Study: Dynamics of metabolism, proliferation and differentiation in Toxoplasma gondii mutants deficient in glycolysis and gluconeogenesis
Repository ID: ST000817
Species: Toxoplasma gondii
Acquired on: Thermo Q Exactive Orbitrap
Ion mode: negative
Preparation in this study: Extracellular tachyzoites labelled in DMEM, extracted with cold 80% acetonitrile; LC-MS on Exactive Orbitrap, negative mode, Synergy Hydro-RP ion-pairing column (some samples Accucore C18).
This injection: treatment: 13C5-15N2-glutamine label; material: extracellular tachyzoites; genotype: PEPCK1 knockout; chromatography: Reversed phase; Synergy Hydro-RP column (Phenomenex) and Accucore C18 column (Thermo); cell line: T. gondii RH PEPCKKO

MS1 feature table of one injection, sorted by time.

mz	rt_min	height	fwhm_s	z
420.251	13.39	1.6e5	4	-
503.275	13.40	1.0e5	6	-
188.932	13.41	1.2e5	50	-
128.034	13.41	9.4e4	109	-
345.147	13.42	1.1e5	5	-
185.844	13.42	7.2e4	5	-
255.770	13.43	6.3e4	40	-
355.176	13.43	1.0e5	5	-
637.261	13.43	8.1e4	5	-
240.928	13.43	7.9e4	34	-
386.860	13.44	6.8e4	14	-
570.278	13.44	2.1e5	5	1
287.223	13.44	1.7e5	5	-
139.039	13.45	1.6e5	143	-
290.873	13.45	7.1e4	22	-
424.247	13.47	1.3e5	5	-
191.945	13.47	1.3e5	63	-
498.263	13.47	1.1e5	5	-
305.118	13.47	1.1e5	4	-
172.940	13.47	7.2e4	2	-
113.023	13.47	1.9e5	250	-
101.023	13.47	1.2e5	133	-
145.941	13.47	8.8e4	60	-
440.889	13.48	9.9e4	51	-
449.178	13.48	9.2e4	4	-
370.887	13.48	6.5e4	56	-
125.096	13.48	1.1e5	109	-
494.970	13.49	1.6e5	14	-
444.162	13.49	1.3e5	3	-
415.318	13.50	6.1e4	4	-
227.082	13.53	1.5e5	9	-
244.807	13.54	2.0e5	7	-
205.071	13.54	6.8e4	8	-
485.182	13.55	1.1e5	5	-
294.953	13.55	1.0e5	61	-
328.904	13.55	8.5e4	74	-
254.917	13.55	7.6e4	39	-
302.899	13.56	1.0e5	16	-
136.931	13.56	9.2e4	22	-
285.117	13.56	7.7e4	16	-
194.081	13.58	2.0e5	6	-
446.906	13.58	1.4e5	50	-
225.897	13.59	9.6e4	59	-
111.044	13.59	8.8e4	14	-
494.253	13.60	2.3e5	6	1
149.023	13.61	1.6e5	312	-
238.072	13.62	7.9e4	5	-
508.135	13.63	1.8e5	4	1
586.316	13.63	8.2e4	4	-
586.152	13.64	2.5e5	3	1
518.164	13.64	1.8e5	4	1
451.266	13.64	1.8e5	5	-
224.803	13.64	1.5e5	110	-
472.158	13.65	6.5e4	3	-
518.250	13.65	8.8e4	4	-
510.132	13.65	8.4e4	5	-
502.271	13.67	1.9e5	6	1
227.793	13.68	9.7e4	12	-
665.026	13.68	7.1e4	10	-
580.288	13.70	1.8e5	6	-
324.106	13.70	1.0e5	5	-
375.104	13.70	8.1e4	5	-
297.088	13.70	6.1e4	4	-
154.062	13.71	7.7e4	5	-
255.160	13.72	6.1e4	28	-
207.050	13.72	1.5e5	46	-
122.024	13.72	1.3e5	108	-
194.923	13.72	9.2e4	60	-
257.919	13.72	6.0e4	5	-
287.223	13.73	1.1e5	4	-
485.182	13.73	7.4e4	5	-
341.179	13.74	7.6e4	16	-
227.092	13.75	8.4e4	17	-
225.076	13.75	6.3e4	6	-
201.149	13.76	8.3e4	15	-
387.115	13.77	1.4e5	97	-
195.050	13.77	8.5e4	43	-
111.008	13.77	6.3e4	10	-
383.214	13.79	1.2e5	6	-
177.018	13.79	8.0e4	119	-
393.243	13.80	3.6e5	7	1
112.998	13.80	9.8e4	25	-
289.129	13.80	8.3e4	7	-
209.081	13.80	6.6e4	11	-
162.019	13.80	6.5e4	21	-
205.071	13.80	6.4e4	32	-
261.134	13.80	2.7e5	10	-
247.118	13.80	2.3e5	3	-
213.113	13.80	1.5e5	68	-
167.034	13.80	1.4e5	86	-
187.060	13.80	1.2e5	3	-
219.087	13.80	1.0e5	12	-
185.045	13.80	8.8e4	6	-
275.114	13.80	6.8e4	26	-
160.069	13.80	6.8e4	2	-
197.045	13.80	6.6e4	10	-
216.087	13.80	6.1e4	15	-
303.145	13.80	6.1e4	3	-
570.277	13.80	1.1e5	6	-
377.120	13.80	7.9e4	5	-
157.011	13.81	1.0e5	92	-
359.281	13.82	7.1e4	4	-
309.132	13.82	2.7e5	5	-
295.137	13.82	2.4e5	85	-
213.149	13.82	2.2e5	6	-
299.104	13.82	7.5e4	4	-
606.303	13.83	1.6e5	6	-
271.191	13.85	2.1e5	5	1
528.287	13.86	2.1e5	5	-
419.132	13.86	1.3e5	4	-
248.802	13.86	1.1e5	3	-
534.126	13.86	8.4e4	3	-
455.109	13.87	2.8e5	4	-
596.274	13.87	8.0e4	5	-
504.149	13.87	7.4e4	3	-
465.137	13.88	3.1e5	4	1
594.162	13.88	1.6e5	4	-
457.106	13.88	1.4e5	3	-
584.133	13.88	1.0e5	4	-
530.284	13.88	6.6e4	6	-
533.125	13.88	2.7e5	3	-
246.805	13.88	2.4e5	5	-
456.110	13.89	1.0e5	3	-
267.124	13.89	6.1e4	5	-
595.164	13.89	6.8e4	4	-
113.988	13.90	2.0e5	100	-
662.150	13.90	1.5e5	4	1
329.152	13.91	1.4e5	5	-
429.151	13.91	8.1e4	6	-
361.163	13.92	3.4e5	5	1
134.046	13.92	1.6e5	143	-
299.104	13.92	6.3e4	4	-
146.965	13.93	1.4e5	47	-
410.193	13.93	6.6e4	4	-
285.150	13.93	8.2e4	5	-
351.135	13.93	7.3e4	5	-
408.196	13.93	1.5e5	4	-
486.212	13.94	1.3e5	5	-
229.071	13.97	1.2e5	54	-
130.050	13.98	7.4e4	33	-
194.923	13.98	7.2e4	10	-
249.149	14.01	1.4e5	5	-
421.284	14.03	9.3e4	4	-
224.092	14.04	9.2e4	3	-
215.165	14.05	1.4e5	8	-
485.182	14.06	3.0e5	4	1
257.139	14.06	6.4e4	7	-
528.287	14.06	1.1e5	5	1
215.032	14.06	8.8e4	34	-
383.242	14.07	9.0e4	4	-
361.181	14.09	2.0e5	3	1
539.319	14.09	1.9e5	7	-
397.158	14.09	1.2e5	4	1
606.303	14.09	9.6e4	6	1
360.258	14.09	7.2e4	3	-
283.137	14.09	3.6e5	45	-
308.075	14.09	2.0e5	4	-
173.045	14.09	6.7e4	30	-
595.290	14.10	2.3e5	7	1
284.141	14.12	6.8e4	36	-
277.060	14.13	6.0e4	63	-
263.165	14.13	1.4e5	4	-
477.282	14.14	3.5e5	4	-
307.155	14.14	8.5e4	4	-
267.107	14.15	6.7e4	4	-
544.266	14.15	1.6e5	4	1
594.378	14.15	6.8e4	16	-
534.238	14.15	6.1e4	4	-
455.242	14.16	6.6e4	4	-
592.266	14.16	1.1e5	4	-
520.269	14.17	3.4e5	7	-
242.082	14.17	1.0e5	4	-
273.092	14.17	7.1e4	4	-
558.237	14.18	1.4e5	3	-
636.254	14.18	9.4e4	4	-
521.272	14.19	9.7e4	6	-
568.266	14.19	3.0e5	5	-
687.277	14.19	2.1e5	5	1
755.264	14.19	6.2e4	5	-
305.118	14.20	8.7e4	5	-
178.814	14.20	8.1e4	16	-
231.931	14.21	1.7e5	112	-
643.289	14.21	1.7e5	6	1
621.296	14.21	1.5e5	6	-
677.248	14.21	7.8e4	5	-
526.316	14.21	6.1e4	6	-
139.002	14.23	9.2e4	5	-
306.919	14.23	2.2e5	118	-
128.958	14.23	1.1e5	78	-
141.018	14.24	1.6e5	124	-
331.176	14.24	6.6e4	2	-
216.087	14.24	6.3e4	8	-
398.266	14.25	9.4e4	3	-
397.158	14.25	2.6e5	3	1
408.190	14.25	1.2e5	3	-
362.184	14.25	8.4e4	3	-
228.902	14.25	7.2e4	33	-
307.137	14.25	6.9e4	21	-
446.198	14.26	6.2e4	3	-
627.405	14.28	9.0e4	7	-
